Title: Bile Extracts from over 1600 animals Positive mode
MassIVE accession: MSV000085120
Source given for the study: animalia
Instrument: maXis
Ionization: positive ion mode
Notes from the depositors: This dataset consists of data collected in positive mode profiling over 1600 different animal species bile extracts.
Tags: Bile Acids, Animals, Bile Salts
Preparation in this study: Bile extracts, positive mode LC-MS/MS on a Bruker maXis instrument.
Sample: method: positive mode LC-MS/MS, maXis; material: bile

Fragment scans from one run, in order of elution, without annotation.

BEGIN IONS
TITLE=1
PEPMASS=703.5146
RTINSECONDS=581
158.965 66
184.072 49
226.947 100
227.951 12
294.942 6
327.227 7
355.058 6
362.925 9
430.886 6
479.249 11
591.385 30
592.409 8
593.381 6
703.508 80
END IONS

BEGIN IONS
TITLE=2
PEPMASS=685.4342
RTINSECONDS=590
685.435 100
END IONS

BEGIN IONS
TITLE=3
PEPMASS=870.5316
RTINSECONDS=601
226.951 24
336.929 11
362.918 10
430.917 18
619.471 13
620.474 15
743.375 14
743.460 27
744.469 9
802.406 7
802.540 100
803.540 50
804.530 12
805.493 10
END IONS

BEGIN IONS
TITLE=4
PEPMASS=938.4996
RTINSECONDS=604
226.952 29
362.918 17
430.903 21
498.905 12
743.459 34
744.441 9
802.532 100
803.432 13
803.533 66
804.573 13
808.577 10
810.473 11
810.605 11
871.599 9
END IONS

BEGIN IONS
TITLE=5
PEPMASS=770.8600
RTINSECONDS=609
135.004 5
146.986 5
158.966 19
184.075 93
185.077 11
195.006 7
218.914 4
226.882 7
226.953 100
227.956 6
294.943 8
362.932 17
430.894 4
485.188 4
END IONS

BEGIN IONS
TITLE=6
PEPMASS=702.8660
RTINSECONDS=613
98.986 3
158.965 35
162.053 3
184.071 28
216.924 3
226.950 100
227.936 4
244.982 2
294.924 5
295.930 3
339.026 2
362.927 9
570.422 3
END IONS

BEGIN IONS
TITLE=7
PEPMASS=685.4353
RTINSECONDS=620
216.928 9
218.914 10
226.948 18
227.951 9
321.242 8
617.519 8
682.569 7
685.435 100
END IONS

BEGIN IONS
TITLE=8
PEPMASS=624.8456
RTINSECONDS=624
158.963 17
200.956 12
216.924 18
226.951 31
340.353 9
393.971 8
477.966 10
539.987 16
540.018 23
557.996 11
621.942 18
622.017 100
622.987 11
623.038 10
END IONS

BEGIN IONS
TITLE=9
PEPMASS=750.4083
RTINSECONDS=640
146.978 11
158.967 7
184.060 8
226.955 10
270.973 6
413.256 7
569.440 7
616.577 17
617.562 8
709.213 6
709.381 100
710.383 41
711.375 46
712.376 17
END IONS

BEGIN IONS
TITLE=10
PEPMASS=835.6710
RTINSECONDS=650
146.983 39
158.963 20
184.075 32
226.953 100
270.982 12
294.936 11
362.930 29
430.862 12
430.911 25
652.597 33
653.582 13
775.538 11
776.599 20
777.542 16
END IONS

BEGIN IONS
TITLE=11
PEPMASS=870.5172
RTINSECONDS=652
226.951 57
270.977 14
294.938 15
362.921 22
430.917 19
619.449 17
620.468 11
743.474 15
744.473 14
802.455 24
802.535 100
803.535 39
804.530 10
808.587 12
END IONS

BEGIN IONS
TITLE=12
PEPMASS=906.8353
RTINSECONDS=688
167.055 37
225.043 33
226.951 100
239.092 67
240.094 20
299.061 48
355.068 63
356.068 36
359.026 65
362.926 46
373.082 21
429.091 43
430.098 18
430.916 27
END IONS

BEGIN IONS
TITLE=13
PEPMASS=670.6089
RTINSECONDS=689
158.950 4
158.973 2
200.958 3
226.953 8
243.941 3
268.939 2
311.270 3
332.943 2
376.929 2
670.605 100
END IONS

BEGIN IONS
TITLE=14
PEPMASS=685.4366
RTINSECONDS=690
134.996 5
226.949 17
685.437 100
END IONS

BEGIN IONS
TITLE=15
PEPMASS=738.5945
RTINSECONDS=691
135.006 5
146.973 4
158.965 10
226.944 20
265.966 4
270.955 5
270.982 5
413.270 5
535.473 4
536.467 4
670.495 6
670.607 100
671.605 33
672.615 14
END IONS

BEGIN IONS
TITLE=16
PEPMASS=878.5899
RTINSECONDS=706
146.982 100
226.949 19
605.549 21
627.506 21
627.542 27
628.527 18
750.495 13
751.534 33
752.546 16
808.599 19
809.588 18
809.666 15
810.600 73
811.600 31
END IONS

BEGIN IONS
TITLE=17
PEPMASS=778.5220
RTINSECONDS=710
146.981 53
164.993 4
184.072 100
185.076 11
573.489 9
574.489 6
575.490 5
577.488 5
595.405 6
595.454 12
596.491 6
599.514 5
723.467 6
723.510 6
END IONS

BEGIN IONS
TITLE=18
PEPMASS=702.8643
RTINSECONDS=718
96.060 3
158.907 2
158.964 46
159.969 4
161.021 3
184.075 4
226.951 100
227.954 4
294.936 11
335.171 2
362.930 14
430.916 3
469.006 3
701.346 3
END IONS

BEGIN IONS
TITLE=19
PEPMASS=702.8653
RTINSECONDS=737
146.987 2
158.963 27
159.965 1
184.074 22
200.952 3
226.949 100
227.951 6
228.953 1
294.930 3
362.919 8
430.916 6
END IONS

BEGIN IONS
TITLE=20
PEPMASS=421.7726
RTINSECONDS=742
124.994 21
146.978 29
163.014 19
184.070 29
240.100 23
255.066 23
335.161 37
336.183 18
337.175 45
353.179 50
354.173 25
355.190 100
356.201 36
357.216 27
END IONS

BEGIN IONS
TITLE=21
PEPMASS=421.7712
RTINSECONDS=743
163.018 29
184.075 28
189.009 13
240.101 25
321.140 14
330.035 16
335.165 50
337.182 34
339.200 14
353.173 47
354.176 22
355.193 100
356.197 27
367.193 22
END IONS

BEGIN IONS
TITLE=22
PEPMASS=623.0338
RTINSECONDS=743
184.077 10
331.954 15
351.962 9
373.968 9
393.967 33
413.973 14
415.970 10
455.989 25
475.991 28
477.982 40
540.005 97
541.012 14
558.014 34
623.031 100
END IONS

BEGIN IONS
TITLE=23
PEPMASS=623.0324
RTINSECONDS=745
290.924 8
331.955 10
351.958 13
393.967 21
413.973 19
415.970 13
455.986 19
475.990 23
477.988 40
479.004 7
540.006 100
541.005 10
558.011 33
623.028 72
END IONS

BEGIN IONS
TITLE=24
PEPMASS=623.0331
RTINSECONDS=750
125.990 10
331.955 13
351.962 11
393.967 25
413.977 16
415.972 18
455.987 20
457.988 8
475.993 24
477.988 40
540.005 100
541.010 15
558.017 33
623.032 98
END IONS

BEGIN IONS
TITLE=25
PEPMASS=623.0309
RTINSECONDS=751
289.942 7
331.955 13
351.959 11
393.970 24
413.977 14
415.975 16
455.987 20
457.978 8
475.998 20
477.984 39
540.008 91
541.010 13
558.016 34
623.032 100
END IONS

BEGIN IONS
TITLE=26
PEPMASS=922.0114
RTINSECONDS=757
301.126 10
622.009 7
720.033 6
761.326 6
768.175 5
922.016 100
END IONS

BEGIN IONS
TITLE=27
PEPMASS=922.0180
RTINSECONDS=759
140.065 5
229.165 5
413.271 6
622.036 7
705.894 6
728.118 6
790.003 5
922.015 100
END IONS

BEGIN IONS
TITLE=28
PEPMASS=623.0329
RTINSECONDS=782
331.950 13
351.959 8
393.970 24
413.977 14
415.968 11
455.985 19
457.987 6
475.991 22
477.989 39
540.007 100
541.005 11
558.018 36
559.026 6
623.031 92
END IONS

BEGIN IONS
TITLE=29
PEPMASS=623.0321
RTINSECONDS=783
289.943 8
331.954 16
351.960 9
393.969 27
413.978 19
415.974 14
455.986 22
457.979 8
475.993 25
477.991 44
540.006 100
541.006 13
558.017 37
623.030 99
END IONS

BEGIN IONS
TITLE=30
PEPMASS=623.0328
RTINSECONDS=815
289.944 7
331.952 12
351.960 9
393.969 23
413.977 16
415.972 14
455.987 19
457.983 8
475.993 22
477.989 37
540.006 100
541.012 9
558.018 31
623.033 84
END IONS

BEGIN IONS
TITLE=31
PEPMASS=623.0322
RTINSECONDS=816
289.941 6
331.955 12
351.957 8
393.969 23
413.978 15
415.971 13
455.990 19
457.980 6
475.993 24
477.989 40
540.006 98
541.011 12
558.017 33
623.031 100
END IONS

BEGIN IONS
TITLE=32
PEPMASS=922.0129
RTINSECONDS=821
789.922 3
922.016 100
END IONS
